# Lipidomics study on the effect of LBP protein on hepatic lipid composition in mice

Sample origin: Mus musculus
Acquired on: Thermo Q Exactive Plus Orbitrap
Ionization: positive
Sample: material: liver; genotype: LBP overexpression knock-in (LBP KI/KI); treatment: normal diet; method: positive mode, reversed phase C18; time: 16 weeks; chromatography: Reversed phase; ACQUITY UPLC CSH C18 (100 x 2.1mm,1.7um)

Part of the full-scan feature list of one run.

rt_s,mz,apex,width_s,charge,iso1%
115,296.972,9.3e4,16,-,-
117,528.311,1.7e5,15,-,-
118,374.364,1.4e5,11,-,-
118,368.221,1.0e5,10,-,-
119,330.338,4.8e5,11,-,-
119,260.238,1.9e5,10,-,-
119,344.244,8.9e4,32,-,-
121,400.344,5.8e5,12,1,27
121,610.374,2.4e5,9,-,-
121,596.358,1.5e5,7,-,-
121,556.444,1.1e5,16,-,-
121,526.433,1.0e5,8,-,-
122,555.391,4.2e5,15,1,46
122,716.270,2.8e5,14,-,-
122,595.260,2.5e5,14,-,-
122,665.322,1.8e5,11,-,-
122,1037.659,1.7e5,8,-,-
122,663.248,1.3e5,8,-,-
124,515.316,7.9e5,11,2,64
124,602.282,4.4e5,12,-,-
124,765.991,4.3e5,8,2,111
124,580.363,4.1e5,14,1,30
124,1081.648,3.6e5,8,-,-
124,648.284,3.5e5,12,-,-
124,302.306,3.5e5,11,-,-
124,616.292,2.9e5,14,-,-
124,876.805,2.6e5,34,1,65
124,572.373,2.2e5,9,-,-
124,270.216,1.8e5,422,-,-
124,540.306,1.6e5,8,-,-
124,237.186,1.4e5,100,-,-
124,902.819,1.3e5,26,-,-
124,241.181,1.2e5,15,-,-
124,482.408,9.4e4,47,-,-
125,580.295,1.5e6,12,1,29
125,1029.632,1.0e6,9,1,58
125,599.442,5.3e5,9,-,-
125,478.331,5.0e5,12,1,35
125,301.542,3.3e5,10,-,-
125,496.551,3.2e5,11,-,-
125,762.983,2.4e5,6,2,84
125,223.170,2.0e5,18,-,-
125,1055.648,2.0e5,9,-,-
125,327.218,1.5e5,49,-,-
125,271.155,1.3e5,17,-,-
126,586.312,1.5e6,12,1,31
126,426.359,6.2e5,12,1,46
126,594.379,6.0e5,15,1,34
126,1017.693,5.1e5,11,1,49
126,496.274,3.8e5,9,-,-
126,356.354,3.7e5,15,-,-
126,596.267,3.2e5,11,-,-
126,654.299,3.1e5,11,-,-
126,717.274,2.0e5,8,-,-
126,329.234,1.9e5,358,-,-
126,638.274,1.9e5,15,-,-
126,281.212,1.7e5,12,-,-
126,659.252,1.6e5,14,-,-
126,328.258,1.5e5,53,-,-
126,512.417,1.5e5,17,-,-
126,278.249,1.4e5,15,-,-
126,284.296,1.2e5,10,-,-
126,632.259,8.9e4,11,-,-
128,1039.675,1.5e6,9,1,51
128,949.629,5.3e5,7,1,56
128,971.611,2.6e5,7,-,-
128,564.318,1.8e5,14,-,-
128,993.593,1.7e5,8,1,77
128,228.233,1.6e5,16,-,-
128,459.249,1.3e5,14,-,-
128,279.197,1.2e5,35,-,-
128,312.254,1.1e5,35,-,-
128,365.107,1.0e5,23,-,-
129,301.547,4.0e5,12,-,-
129,852.804,2.3e5,28,-,-
129,1065.690,1.9e5,5,-,-
129,523.337,1.6e5,15,-,-
129,494.293,1.6e5,8,-,-
129,252.205,1.5e5,8,-,-
129,875.791,1.4e5,19,-,-
129,383.319,1.4e5,12,-,-
130,436.284,3.3e5,12,-,-
130,612.328,3.3e5,16,1,31
130,606.310,2.4e5,9,-,-
130,576.282,2.1e5,14,-,-
130,907.581,1.9e5,5,-,-
130,824.774,1.7e5,13,-,-
130,997.626,1.6e5,7,-,-
130,880.836,1.5e5,8,-,-
130,316.310,1.2e5,8,-,-
130,237.150,1.0e5,8,-,-
130,850.788,1.0e5,14,-,-
132,498.259,6.3e5,11,-,-
132,538.248,3.0e5,9,-,-
132,314.279,1.5e5,23,-,-
132,975.645,1.4e5,8,-,-
132,246.182,1.2e5,12,-,-
132,221.118,1.0e5,15,-,-
133,242.285,4.0e5,11,1,17
133,336.327,1.5e5,16,-,-
133,570.460,1.5e5,16,-,-
133,297.207,1.1e5,110,-,-
134,376.320,2.4e5,9,-,-
134,254.249,1.7e5,19,-,-
134,368.354,1.6e5,9,-,-
134,758.572,1.6e5,7,-,-
134,782.573,1.5e5,5,-,-
134,898.738,1.3e5,16,-,-
134,518.266,1.2e5,11,-,-
134,223.989,1.1e5,11,-,-
134,879.745,1.1e5,16,-,-
134,399.396,1.0e5,8,-,-
136,341.306,8.5e5,20,1,20
136,618.365,1.9e5,12,-,-
136,600.354,1.4e5,11,-,-
136,326.306,9.4e4,12,-,-
136,661.276,9.0e4,12,-,-
136,526.296,8.7e4,13,-,-
137,646.395,3.8e5,12,1,32
137,352.322,3.5e5,12,1,21
137,462.300,1.2e5,11,-,-
137,540.369,1.2e5,11,-,-
137,508.306,1.0e5,13,-,-
138,623.320,1.5e6,12,1,32
138,502.293,1.2e6,12,1,25
138,548.374,8.1e5,13,1,39
138,524.275,4.0e5,12,1,24
138,374.304,2.7e5,11,1,21
138,639.288,2.6e5,12,-,-
138,570.356,2.4e5,9,-,-
138,895.719,1.7e5,19,-,-
138,564.264,1.5e5,12,-,-
138,565.316,1.2e5,9,-,-
138,713.290,9.1e4,15,-,-
140,645.302,4.6e5,12,1,34
140,707.273,1.7e5,12,-,-
140,586.246,1.6e5,12,-,-
140,873.734,1.6e5,12,1,49
140,857.761,1.3e5,14,-,-
141,592.263,1.0e5,12,-,-
141,654.438,9.9e4,11,-,-
142,666.437,4.2e5,12,1,38
144,526.317,9.8e5,18,1,24
144,482.363,5.6e5,11,1,33
144,532.340,2.8e5,18,1,21
144,506.327,1.4e5,14,1,35
144,548.297,1.2e5,22,-,-
144,636.427,1.2e5,15,-,-
149,438.300,2.8e5,11,1,23
151,508.379,3.0e5,11,1,31
151,214.007,9.0e4,226,-,-
152,536.374,1.8e5,12,1,29
152,364.218,1.2e5,18,-,-
153,468.311,5.0e5,11,1,28
153,263.238,3.7e5,47,1,20
155,464.316,8.9e4,11,-,-
156,280.265,1.7e6,19,1,19
158,650.443,1.3e6,15,1,37
158,409.381,9.7e4,10,-,-
158,449.374,8.8e4,8,-,-
159,672.426,1.1e5,21,1,43
166,300.291,1.2e5,11,-,-
167,435.397,6.5e5,12,1,35
167,358.370,3.3e5,14,1,26
169,475.390,7.1e5,12,1,33
169,491.363,2.1e5,10,1,29
169,428.376,1.7e5,12,-,-
169,498.466,1.4e5,11,1,39
169,638.407,1.3e5,11,-,-
169,512.456,1.1e5,10,-,-
170,676.459,1.4e5,21,-,-
173,608.394,1.1e5,17,-,-
173,583.422,1.0e5,7,-,-
174,562.329,1.8e6,11,1,28
174,614.344,7.5e5,11,1,30
174,608.327,5.6e5,14,1,37
174,1069.724,2.0e5,7,1,56
174,682.331,1.9e5,12,-,-
174,744.301,1.9e5,11,1,28
174,630.310,1.7e5,12,-,-
174,644.323,1.2e5,11,-,-
174,666.307,1.2e5,12,-,-
174,624.298,1.1e5,14,-,-
174,592.349,1.0e5,9,-,-
174,750.319,9.7e4,9,-,-
174,604.315,9.2e4,9,-,-
176,269.227,7.2e5,9,1,18
176,411.396,2.8e5,11,1,35
176,676.315,1.8e5,12,1,34
176,286.230,1.2e5,12,-,-
176,302.234,9.9e4,88,-,-
176,623.294,9.8e4,9,-,-
176,243.021,8.8e4,26,-,-
176,680.486,8.7e4,15,-,-
177,354.338,6.5e5,14,1,20
177,376.320,4.5e5,12,1,24
177,399.396,2.0e5,11,-,-
177,543.347,1.6e5,9,-,-
178,554.178,2.9e5,12,1,48
178,622.412,2.4e5,19,1,41
